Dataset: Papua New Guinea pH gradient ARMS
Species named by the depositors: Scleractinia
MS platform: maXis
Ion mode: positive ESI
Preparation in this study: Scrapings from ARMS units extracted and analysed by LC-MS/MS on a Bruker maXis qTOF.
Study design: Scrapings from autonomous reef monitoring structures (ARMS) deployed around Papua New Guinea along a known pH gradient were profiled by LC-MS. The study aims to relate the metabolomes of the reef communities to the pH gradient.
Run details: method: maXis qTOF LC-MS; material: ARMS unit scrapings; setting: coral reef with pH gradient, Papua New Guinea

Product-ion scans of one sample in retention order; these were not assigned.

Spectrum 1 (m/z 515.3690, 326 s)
Tall (> 30 %) at m/z 515.3708,329.2427.
Medium (5–30 %) at m/z 513.3539,431.3071,375.2404,348.2628,347.2542,345.2396,278.1770,209.1163.

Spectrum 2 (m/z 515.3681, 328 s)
Tall (> 30 %) at m/z 515.3729,513.3541,329.2407.
Medium (5–30 %) at m/z 513.3977,380.6773,357.1674,347.2470,330.2527,301.8973,209.0566.

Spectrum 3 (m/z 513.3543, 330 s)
Tall (> 30 %) at m/z 513.3579,347.2486,346.2384,345.2370.
Medium (5–30 %) at m/z 442.0524,329.2460,267.1606,256.9674,199.2041,137.0953.

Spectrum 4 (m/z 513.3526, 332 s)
Tall (> 30 %) at m/z 513.3547,345.2426.
Medium (5–30 %) at m/z 511.3308,495.3357,429.2984,347.3107,347.2606,346.2349,329.2496,225.0633.

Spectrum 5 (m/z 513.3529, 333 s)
Tall (> 30 %) at m/z 513.3556,511.3438,345.2386.
Medium (5–30 %) at m/z 495.3460,429.3016,375.2336,347.2533,346.2361,330.2456,327.2259.

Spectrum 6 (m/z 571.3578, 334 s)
Tall (> 30 %) at m/z 571.3629.
Medium (5–30 %) at m/z 568.2933,511.3569,506.9937,378.2970,354.8582,308.0910,286.0858,269.1464,107.9674.

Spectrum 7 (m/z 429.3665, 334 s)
Tall (> 30 %) at m/z 429.3683,371.2960,370.2938,352.2829,158.0802,116.0701.
Medium (5–30 %) at m/z 326.3027,306.2782,159.0850,112.0750.

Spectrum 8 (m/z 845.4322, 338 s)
Tall (> 30 %) at m/z 842.2789,425.3724,424.3605,423.3616,405.3465,269.2237,109.0995.
Medium (5–30 %) at m/z 586.4158,441.3760,271.2446.

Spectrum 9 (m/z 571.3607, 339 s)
Tall (> 30 %) at m/z 571.3621.
Medium (5–30 %) at m/z 485.0675,416.2520,311.9244,284.1266,281.1288,257.1247,248.1633,155.0427,109.1035.

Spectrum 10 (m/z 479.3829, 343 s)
Tall (> 30 %) at m/z 479.3863,420.3116,158.0815,116.0699.
Medium (5–30 %) at m/z 189.1582,173.1309,159.0867,133.0974,123.1175,114.0537.

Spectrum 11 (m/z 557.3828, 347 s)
Tall (> 30 %) at m/z 557.3845,329.2361,251.1251.
Medium (5–30 %) at m/z 390.2747,389.2393,344.0988,218.0811,183.1116,158.9151,93.1286.

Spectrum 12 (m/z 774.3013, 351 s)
Tall (> 30 %) at m/z 752.2953,751.2883,734.2734,733.2787,497.0528,479.0430,461.0286.
Medium (5–30 %) at m/z 752.3392,735.2820,480.0422.

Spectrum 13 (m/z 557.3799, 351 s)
Tall (> 30 %) at m/z 557.3793.
Medium (5–30 %) at m/z 555.3651,497.3590,473.3318,390.2682,389.2644,367.3267,330.2517,329.2439,251.1246.

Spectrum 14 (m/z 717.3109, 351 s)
Tall (> 30 %) at m/z 637.3572,365.1068,347.0960.
Medium (5–30 %) at m/z 638.3644,518.8254,367.0864,366.1095,348.0791,278.9011,185.0419.

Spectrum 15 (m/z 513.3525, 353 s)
Tall (> 30 %) at m/z 513.3506,511.3396.
Medium (5–30 %) at m/z 429.2970,373.2310,371.2137,345.2388,344.2318,343.2244,329.2391,327.2179.

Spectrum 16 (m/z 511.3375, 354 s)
Tall (> 30 %) at m/z 511.3420,343.2214,327.2258.
Medium (5–30 %) at m/z 509.3168,426.2662,372.2291,345.2446,344.2328,327.1919,325.2055.

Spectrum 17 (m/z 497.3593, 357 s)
Tall (> 30 %) at m/z 497.3620,329.2429.
Medium (5–30 %) at m/z 495.3159,413.2988,412.1613,369.1366,347.1104,330.2444,214.0587,191.1057.

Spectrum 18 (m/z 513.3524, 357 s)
Tall (> 30 %) at m/z 513.3531,511.3377.
Medium (5–30 %) at m/z 426.2637,361.2337,356.2279,346.2384,345.2382,343.2252,280.1733,149.1354.

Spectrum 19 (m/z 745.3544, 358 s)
Tall (> 30 %) at m/z 745.3531.
Medium (5–30 %) at m/z 664.6438,571.1188,550.8599,543.1658,536.3366,445.3238,404.9204,304.9932,269.2311.

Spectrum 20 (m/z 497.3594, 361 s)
Tall (> 30 %) at m/z 497.3590,329.2450.
Medium (5–30 %) at m/z 414.2993,413.2984,396.3038,357.2383,330.2447,191.1034,150.9420,145.1021.

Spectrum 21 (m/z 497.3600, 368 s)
Tall (> 30 %) at m/z 497.3602,329.2460.
Medium (5–30 %) at m/z 414.3126,413.3062,333.8111,330.2453,213.1225,191.1026,177.1186,175.1061.

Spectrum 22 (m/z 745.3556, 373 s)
Tall (> 30 %) at m/z 745.3650.
Medium (5–30 %) at m/z 501.4095,500.4097,477.2619,472.8850,377.2137,277.1453,215.1898,207.0930,153.0862.

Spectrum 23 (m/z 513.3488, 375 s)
Tall (> 30 %) at m/z 511.3379,429.2973,345.2392.
Medium (5–30 %) at m/z 361.2349,347.2544,346.2417,327.2291,244.0770,133.0829,97.0035.

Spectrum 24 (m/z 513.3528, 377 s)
Tall (> 30 %) at m/z 513.3528,345.2374.
Medium (5–30 %) at m/z 511.3409,430.3022,429.2979,373.2317,346.2413,344.2244,343.2134,327.2262.

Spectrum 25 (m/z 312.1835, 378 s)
Tall (> 30 %) at m/z 173.0946,173.0109,165.0955,163.0045,159.1095,145.1023,137.0888,131.0865,111.0474,98.9876.

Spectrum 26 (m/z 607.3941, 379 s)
Tall (> 30 %) at m/z 315.1904.
Medium (5–30 %) at m/z 427.1393,351.2151,338.1793,337.1785,316.1950,297.1785,246.1640,213.1046,188.1030.

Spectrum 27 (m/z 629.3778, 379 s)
Tall (> 30 %) at m/z 337.1752.
Medium (5–30 %) at m/z 440.6743,421.1160,376.0127,338.1808,315.1898,259.0879,256.0536,223.1000,91.0546.

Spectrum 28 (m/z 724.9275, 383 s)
Tall (> 30 %) at m/z 724.9351,723.3262,722.4310,705.4346,704.4233,590.8436,563.8323,560.8260,399.9182,267.1551.

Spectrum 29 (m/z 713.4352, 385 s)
Tall (> 30 %) at m/z 704.4374.
Medium (5–30 %) at m/z 705.4470,552.3660,475.2930,357.1493,344.1805,313.1106,255.0804,243.9337,226.9575.

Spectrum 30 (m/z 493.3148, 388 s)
Tall (> 30 %) at m/z 493.3166,328.2303,327.2273.
Medium (5–30 %) at m/z 413.3102,330.2389,329.2425,245.1538,189.0855,168.0754,107.9696.

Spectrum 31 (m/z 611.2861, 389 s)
Tall (> 30 %) at m/z 611.2881,549.2834.
Medium (5–30 %) at m/z 568.2991,567.2967,551.2707,550.2876,538.2596.
Short (≤ 5 %) at m/z 489.2624,179.0656,178.0579.

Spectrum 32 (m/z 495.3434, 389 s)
Tall (> 30 %) at m/z 495.3413,493.3033,329.2448,327.2281.
Medium (5–30 %) at m/z 413.3034,357.2447,313.2506,209.1144,191.1045,163.1123.

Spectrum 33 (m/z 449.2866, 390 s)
Tall (> 30 %) at m/z 449.2871.
Medium (5–30 %) at m/z 446.3891,359.2436,321.2449,290.2213,288.9209,249.1492,248.9419,247.1521,137.1357.

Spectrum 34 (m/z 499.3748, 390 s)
Tall (> 30 %) at m/z 499.3751,347.2544.
Medium (5–30 %) at m/z 497.3610,481.3616,348.2591,329.2415,313.2458,209.1137.
Short (≤ 5 %) at m/z 314.2530,210.1170.

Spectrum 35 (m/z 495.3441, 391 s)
Tall (> 30 %) at m/z 495.3415,327.2283.
Medium (5–30 %) at m/z 493.2868,411.2911,347.2577,330.2472,329.2411,328.2358,313.2488,209.1172.

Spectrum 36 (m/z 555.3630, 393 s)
Tall (> 30 %) at m/z 555.3640,495.3577.
Medium (5–30 %) at m/z 553.3494,500.3835,495.3452,487.8069,287.1473,251.1237,237.1339,139.0979.

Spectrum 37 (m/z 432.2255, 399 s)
Tall (> 30 %) at m/z 432.2292.
Medium (5–30 %) at m/z 430.3250,397.2658,396.2523,366.2211,365.2084,241.0831,147.0778,135.0766,103.0397.

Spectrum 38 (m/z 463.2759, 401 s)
Tall (> 30 %) at m/z 463.2784.
Medium (5–30 %) at m/z 461.3035,460.3337,393.2154,359.1874,350.9074,329.2418,309.2107,294.1577,271.2080.

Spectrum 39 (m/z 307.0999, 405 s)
Tall (> 30 %) at m/z 305.1555,218.0289,179.0020,169.0275,160.9878.
Medium (5–30 %) at m/z 268.0285,197.0155,123.0166,105.0006,97.9665.

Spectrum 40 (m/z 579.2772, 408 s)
Tall (> 30 %) at m/z 309.1154.
Medium (5–30 %) at m/z 327.1257,315.1341,313.1164,311.1265,310.1176.
Short (≤ 5 %) at m/z 329.1429,328.1264,301.1427,293.1345.

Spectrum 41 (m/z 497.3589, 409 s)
Tall (> 30 %) at m/z 497.3587,495.3423,345.2396.
Medium (5–30 %) at m/z 355.2225,346.2411,329.2438,328.2324,327.2298,191.1000,158.9650.

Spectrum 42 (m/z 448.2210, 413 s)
Tall (> 30 %) at m/z 448.2225.
Medium (5–30 %) at m/z 445.2701,412.2340,352.1646,215.1435,173.0788,158.9579,152.1105,138.0625,135.0883.

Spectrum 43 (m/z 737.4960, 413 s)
Tall (> 30 %) at m/z 737.5052.
Medium (5–30 %) at m/z 499.3517,464.1971,421.1763,398.8954,362.3093,306.1244,294.9361,156.0756,90.9770.

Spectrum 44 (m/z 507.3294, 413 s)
Tall (> 30 %) at m/z 507.3297.
Medium (5–30 %) at m/z 444.3047,367.3460,321.1664,308.9059,273.2600,255.2998,178.1237,178.0786,104.1088.

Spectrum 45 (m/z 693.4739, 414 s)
Tall (> 30 %) at m/z 693.4764.
Medium (5–30 %) at m/z 691.4322,566.9185,471.1089,395.1531,369.1792,317.0849,266.1610,226.9545,200.9392.

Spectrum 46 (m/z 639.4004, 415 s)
Tall (> 30 %) at m/z 639.4042,485.3027.
Medium (5–30 %) at m/z 621.3971,547.3516,469.2777,409.2498,405.2015,301.1790,289.1475,221.1131.

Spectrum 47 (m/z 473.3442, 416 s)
Tall (> 30 %) at m/z 473.3472.
Medium (5–30 %) at m/z 470.3782,441.1882,389.0637,273.1772,231.1740,171.1151,159.1233,149.1037,107.0831.

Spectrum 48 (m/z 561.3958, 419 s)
Tall (> 30 %) at m/z 561.4016.
Medium (5–30 %) at m/z 503.2802,502.2755,452.2778,384.2009,337.2053,310.1284,295.1519,288.9213,139.0114.

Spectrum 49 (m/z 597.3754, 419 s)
Tall (> 30 %) at m/z 597.3765.
Medium (5–30 %) at m/z 595.2802,469.3618,448.2364,402.2287,392.8783,330.1454,220.9360,135.0048,121.0969.

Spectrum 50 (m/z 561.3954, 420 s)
Tall (> 30 %) at m/z 561.4003.
Medium (5–30 %) at m/z 558.3044,546.3868,531.0788,476.3858,395.1023,353.1219,288.9220,198.0835,185.1351.

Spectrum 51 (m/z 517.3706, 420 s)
Tall (> 30 %) at m/z 517.3718.
Medium (5–30 %) at m/z 515.2336,390.3419,340.2638,315.1371,277.0900,227.1288,213.0647,158.9607,143.1051.

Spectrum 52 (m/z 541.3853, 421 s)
Tall (> 30 %) at m/z 541.3857,389.2650,251.1250.
Medium (5–30 %) at m/z 480.3499,479.3579,457.3279,390.2837,390.2542,226.9485,180.0840.

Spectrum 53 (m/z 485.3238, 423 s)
Tall (> 30 %) at m/z 485.3305.
Medium (5–30 %) at m/z 281.2226,269.1848,229.1903,203.0303,163.1351,162.1326,159.0406,137.0950,127.1104.

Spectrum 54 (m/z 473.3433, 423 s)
Tall (> 30 %) at m/z 473.3431.
Medium (5–30 %) at m/z 428.2634,360.8899,269.1792,215.1481,174.9453,161.1357,159.1160,121.1207,107.0818.

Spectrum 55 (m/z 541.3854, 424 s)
Tall (> 30 %) at m/z 541.3864,481.3717,390.2751,389.2696,329.2455,251.1218.
Medium (5–30 %) at m/z 539.3760,501.1456,313.2500,200.9500.

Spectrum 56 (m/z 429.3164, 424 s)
Tall (> 30 %) at m/z 429.3198.
Medium (5–30 %) at m/z 411.2412,403.2250,363.1697,312.2801,309.0774,295.1671,287.1544,241.1876,122.1018.

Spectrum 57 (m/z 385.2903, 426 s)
Tall (> 30 %) at m/z 385.2923.
Medium (5–30 %) at m/z 324.3163,320.3074,292.9094,264.9449,249.1115,238.8812,221.9040,201.0380,136.1516.

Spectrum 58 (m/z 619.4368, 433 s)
Tall (> 30 %) at m/z 619.4420.
Medium (5–30 %) at m/z 617.3609,513.3640,398.8805,361.2794,349.2339,318.1276,281.0958,195.1002,194.9306.

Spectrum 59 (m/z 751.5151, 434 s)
Tall (> 30 %) at m/z 751.5211.
Medium (5–30 %) at m/z 680.4429,623.5016,542.7910,509.3496,399.2343,365.3080,319.1706,313.1457,295.1581.

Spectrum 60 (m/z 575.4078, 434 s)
Tall (> 30 %) at m/z 575.4161.
Medium (5–30 %) at m/z 573.3857,475.3862,329.1510,322.2693,308.1367,306.1173,305.1152,220.9296,218.9315.
